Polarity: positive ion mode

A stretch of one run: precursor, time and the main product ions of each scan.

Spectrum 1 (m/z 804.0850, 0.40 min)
182.0788, 100; 644.0121, 87; 622.0267, 18; 645.0107, 15; 183.0815, 9; 183.0640, 9; 313.0849, 4; 623.0287, 3

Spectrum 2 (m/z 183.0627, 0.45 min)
97.9686, 100; 113.9638, 28; 91.0546, 19; 148.0398, 14; 118.9410, 12; 128.9414, 9; 100.9319, 9; 119.0513, 7; 123.0424, 7; 140.0440, 6; 72.9388, 6; 95.0477, 6; 90.9040, 5; 130.9675, 5; 115.9427, 5; 149.0477, 5; 136.9532, 5; 107.0514, 5

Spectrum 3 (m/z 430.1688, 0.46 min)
140.0683, 100; 416.1880, 6; 313.0929, 5

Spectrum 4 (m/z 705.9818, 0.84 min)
644.0088, 100; 705.9797, 18; 602.0173, 14; 622.0294, 9; 645.0079, 8; 685.9804, 5

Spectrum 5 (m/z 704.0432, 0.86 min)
644.0072, 100; 602.0243, 18; 645.0114, 13

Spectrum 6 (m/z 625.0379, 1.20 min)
622.0289, 100; 623.0320, 16; 540.0057, 11; 477.9901, 4; 558.0170, 4; 475.9938, 3; 393.9711, 2; 455.9879, 2

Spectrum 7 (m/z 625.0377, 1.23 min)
622.0288, 100; 623.0316, 18; 540.0066, 12; 477.9887, 5; 558.0160, 4; 475.9939, 2; 455.9879, 2; 393.9713, 2

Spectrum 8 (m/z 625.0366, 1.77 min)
622.0289, 100; 623.0314, 18; 540.0062, 11; 477.9893, 4; 558.0174, 4; 455.9876, 3; 475.9940, 2; 393.9709, 2

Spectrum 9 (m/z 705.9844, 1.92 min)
644.0096, 100; 705.9814, 22; 602.0217, 12; 645.0250, 10; 622.0273, 3

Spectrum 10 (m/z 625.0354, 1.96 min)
622.0286, 100; 623.0316, 18; 540.0065, 12; 477.9896, 5; 558.0172, 3; 393.9709, 2; 475.9938, 2; 455.9881, 2

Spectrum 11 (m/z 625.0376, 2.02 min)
622.0289, 100; 623.0316, 18; 540.0063, 12; 477.9903, 4; 558.0168, 4; 393.9719, 2; 475.9948, 2; 455.9880, 2

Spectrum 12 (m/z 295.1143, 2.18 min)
151.0391, 100; 222.1117, 18; 206.9966, 10; 225.0043, 9; 243.0199, 7; 221.1310, 4; 261.0266, 3; 226.0085, 3; 223.1179, 3; 152.0431, 3; 162.9668, 3

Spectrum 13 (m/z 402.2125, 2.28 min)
202.1064, 100; 145.0492, 36; 123.1181, 14; 203.1140, 11; 124.1233, 9; 162.0763, 8; 402.2119, 8; 115.9589, 5; 146.0517, 4; 133.9730, 4; 117.9609, 3

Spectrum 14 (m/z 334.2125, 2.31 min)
147.0441, 100; 204.1035, 75; 188.1765, 22; 148.0484, 12; 205.1025, 9; 334.2152, 7; 171.1501, 7; 114.0924, 6; 119.0501, 5; 244.9235, 4; 149.0585, 4; 177.0915, 4; 148.1102, 4; 127.0397, 4; 303.1357, 4; 316.1975, 3

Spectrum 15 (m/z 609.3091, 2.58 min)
609.3088, 100; 322.9665, 1; 324.9640, 1; 177.1096, 1; 606.2773, 1; 360.9832, 1; 133.0850, 1; 156.0156, 1

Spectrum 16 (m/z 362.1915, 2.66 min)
362.1904, 100; 89.0598, 21; 133.0848, 17; 151.0409, 12; 277.0956, 10; 359.1839, 10; 87.0441, 9; 234.0820, 8; 359.6847, 8; 185.0713, 8; 160.0511, 8; 81.0710, 7; 102.0679, 7; 123.0461, 7; 349.2016, 7; 84.0810, 7; 128.1071, 7

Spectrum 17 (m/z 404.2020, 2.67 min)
404.2018, 100; 133.0867, 11; 89.0608, 6; 277.0980, 6; 131.0015, 5; 267.0577, 5; 305.1623, 4; 401.6959, 4; 401.2095, 4; 278.0908, 3; 375.1991, 3; 213.0751, 3; 69.0354, 3

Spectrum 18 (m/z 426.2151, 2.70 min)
426.2141, 100; 180.1006, 13; 338.1403, 12; 89.0609, 10; 99.0447, 10; 147.0428, 9; 276.1602, 7; 133.0856, 7; 87.0484, 7; 233.0779, 7; 409.2122, 7; 122.0647, 5; 332.1914, 5; 306.1117, 5; 137.0600, 4; 173.0785, 4; 131.0722, 4; 216.1249, 4; 207.0541, 4; 144.0772, 4; 111.0422, 4; 155.0693, 4; 204.1034, 3; 409.1732, 3; 123.1176, 3

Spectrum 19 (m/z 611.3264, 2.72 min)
611.3243, 100; 608.3151, 11; 608.8160, 7; 609.3173, 4; 133.0858, 3; 89.0604, 2; 609.8209, 1; 437.2369, 1; 586.3044, 1; 393.2083, 1; 261.1309, 1; 155.0710, 1; 177.1109, 1; 586.8039, 1; 349.1804, 1

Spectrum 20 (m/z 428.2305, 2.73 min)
428.2315, 100; 426.2137, 36; 133.0856, 25; 89.0612, 18; 425.2186, 16; 147.0451, 12; 233.0723, 10; 123.1157, 10; 204.1028, 9; 426.7235, 9; 277.0916, 9; 207.0522, 8; 151.0410, 8; 189.0505, 7; 112.1144, 6; 275.1528, 6; 343.2267, 6

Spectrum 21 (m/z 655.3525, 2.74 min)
655.3507, 100; 652.3416, 11; 652.8453, 7; 653.3447, 4; 133.0859, 3; 89.0603, 2; 653.8463, 1; 177.1120, 1; 437.2372, 1; 393.2083, 1; 305.1573, 1; 261.1280, 1; 481.2609, 1; 349.1836, 1; 87.0434, 1; 243.1224, 1

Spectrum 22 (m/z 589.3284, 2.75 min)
133.0855, 100; 89.0606, 100; 586.3059, 37; 558.0154, 31; 177.1108, 29; 586.8040, 26; 549.2709, 26; 134.0892, 21; 586.0444, 16; 87.0456, 15; 475.9987, 15; 587.2999, 15; 195.1171, 13; 393.2097, 12; 155.0731, 11; 156.0750, 10; 345.1240, 10; 73.0289, 10; 151.0446, 10; 137.0607, 10; 531.2592, 10; 565.2811, 10; 99.0419, 9; 553.2892, 9; 111.0461, 9; 217.1044, 9

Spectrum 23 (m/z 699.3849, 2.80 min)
699.3762, 100; 133.0864, 16; 696.3670, 8; 696.8735, 6; 89.0589, 6; 177.1117, 5; 697.3696, 2; 87.0448, 2; 481.2639, 2; 393.2049, 2; 175.0978, 2; 697.8713, 2; 437.2324, 2; 525.2840, 2; 137.0585, 2; 305.1577, 1; 697.0375, 1; 375.2053, 1; 155.0711, 1; 331.1710, 1; 261.1342, 1; 419.2321, 1; 644.0020, 1; 438.2368, 1; 287.1480, 1; 111.0449, 1; 95.0505, 1; 151.0376, 1

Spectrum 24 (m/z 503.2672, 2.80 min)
503.2642, 100; 481.2660, 30; 501.5927, 21; 437.2385, 20; 305.1587, 15; 393.2103, 15; 133.0850, 14; 501.2604, 14; 349.1823, 13; 501.3194, 12; 181.0495, 11; 261.1316, 10; 482.2623, 10; 87.0459, 8; 140.0660, 8; 137.0588, 7; 321.1215, 7; 415.1993, 7; 155.0693, 7; 394.2086, 6; 438.2420, 6; 479.2420, 6; 217.1059, 6; 177.1114, 6; 383.1497, 5; 243.1223, 5; 306.1621, 5; 409.1073, 5

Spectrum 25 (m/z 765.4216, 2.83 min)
765.4166, 100; 133.0865, 15; 762.4059, 12; 89.0605, 9; 744.7421, 8; 744.4050, 8; 763.4108, 7; 744.0714, 6; 743.0632, 6; 393.2118, 6; 177.1120, 4; 742.7341, 4; 525.2858, 3; 749.7249, 3; 762.9113, 3; 131.0695, 3; 745.0849, 3; 287.1494, 2; 343.1484, 2; 87.0439, 2; 481.2651, 2; 743.3963, 2; 183.1500, 2; 95.0473, 2; 349.1909, 2; 99.0452, 2; 729.7446, 2; 763.9183, 2

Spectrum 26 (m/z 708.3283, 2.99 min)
613.2922, 100; 151.0388, 70; 379.1148, 35; 614.2966, 32; 708.3256, 25; 396.1806, 12; 410.1940, 11; 349.1053, 10; 467.2521, 9; 615.2999, 8; 147.0453, 8; 612.2814, 7; 152.0420, 7; 137.0576, 7; 351.1728, 7; 380.1172, 7; 352.2076, 6; 611.2835, 5; 319.0985, 5; 353.1489, 5; 353.1124, 5; 508.5648, 5; 341.0999, 4; 389.1004, 4; 349.1988, 4; 140.0695, 4; 353.1892, 4; 350.1136, 4

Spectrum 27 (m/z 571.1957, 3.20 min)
151.0385, 100; 297.1116, 17; 243.1007, 16; 182.0797, 14; 321.1135, 12; 231.0644, 11; 137.0616, 10; 429.1372, 10; 389.1399, 9; 335.2382, 9; 390.1419, 9; 199.0396, 9; 257.0801, 9; 283.0973, 9; 448.1345, 8; 187.0747, 8; 333.1132, 8; 269.0810, 7; 322.1213, 7; 291.1076, 7; 271.0999, 6; 233.0837, 6; 347.1333, 6; 323.1256, 6; 401.1401, 5; 152.0413, 5; 307.0919, 5; 175.0740, 5

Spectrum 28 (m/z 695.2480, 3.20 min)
151.0389, 100; 137.0601, 15; 152.0429, 11; 259.0973, 9; 309.1111, 8; 277.0904, 7; 175.0767, 4; 193.0508, 4; 339.1228, 3; 125.0595, 3; 189.0924, 3; 347.1263, 3; 203.0706, 3; 297.1137, 3; 351.1258, 2; 177.0574, 2; 260.0998, 2; 313.1051, 2; 321.1163, 2; 278.0923, 2; 341.1021, 2; 325.1046, 2; 340.1261, 2; 337.0967, 2; 307.0965, 2

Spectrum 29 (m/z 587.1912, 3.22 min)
151.0388, 100; 137.0592, 30; 231.0666, 18; 297.1115, 17; 321.1119, 13; 175.0402, 11; 199.0403, 11; 465.2313, 10; 464.2198, 10; 339.0873, 10; 152.0420, 10; 417.1340, 9; 463.1367, 8; 553.1847, 8; 189.0541, 7; 147.0458, 7; 429.1299, 7; 587.1919, 6; 283.0965, 6; 311.0914, 6; 295.0956, 6; 259.0940, 6; 348.2071, 5; 323.1322, 5; 277.0867, 5; 401.1387, 5; 419.1506, 5; 187.0742, 5

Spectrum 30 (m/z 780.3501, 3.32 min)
634.3123, 100; 635.3151, 41; 151.0383, 37; 208.0976, 28; 147.0437, 18; 616.3015, 18; 482.2599, 18; 632.3057, 17; 636.3196, 15; 777.2729, 15; 778.3333, 11; 628.3162, 9; 778.2878, 9; 780.3614, 9; 137.0610, 9; 633.3043, 9; 396.1834, 8; 629.3138, 7; 339.1131, 6; 617.3120, 6; 153.0554, 6; 355.1408, 5; 152.0446, 5
